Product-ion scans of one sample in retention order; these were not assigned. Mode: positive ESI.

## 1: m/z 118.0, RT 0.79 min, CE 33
strong (>30%): 100.9 118.0
medium (5-30%): 99.9

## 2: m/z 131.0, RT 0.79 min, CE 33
strong (>30%): 114.0
medium (5-30%): 131.0

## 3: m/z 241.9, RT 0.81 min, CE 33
strong (>30%): 224.1 225.0
medium (5-30%): 188.9 206.9 223.5

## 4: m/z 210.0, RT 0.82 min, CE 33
strong (>30%): 193.1
medium (5-30%): 191.0

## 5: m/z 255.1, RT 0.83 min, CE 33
strong (>30%): 122.9

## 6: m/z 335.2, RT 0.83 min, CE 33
strong (>30%): 122.9

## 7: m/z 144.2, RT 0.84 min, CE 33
strong (>30%): 83.8 144.0
medium (5-30%): 124.9
weak (<5%): 85.0

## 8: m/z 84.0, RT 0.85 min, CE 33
strong (>30%): 83.9

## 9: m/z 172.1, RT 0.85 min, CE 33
strong (>30%): 83.9
medium (5-30%): 126.0
weak (<5%): 128.1

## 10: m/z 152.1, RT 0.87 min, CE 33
strong (>30%): 123.0 135.0
medium (5-30%): 124.1 134.2 152.0
weak (<5%): 88.9 132.9

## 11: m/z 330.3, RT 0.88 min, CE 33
strong (>30%): 259.0 295.1
medium (5-30%): 276.9 313.2
weak (<5%): 241.1 312.3

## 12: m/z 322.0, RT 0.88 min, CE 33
strong (>30%): 278.0

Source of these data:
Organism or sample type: Nicotiana tabacum
Strain: White Burley
Method: LC-MS positive ion mode, Thermo LTQ
Material: leaf
Dataset: M-CMV infected Nicotiana tabacum
Accession: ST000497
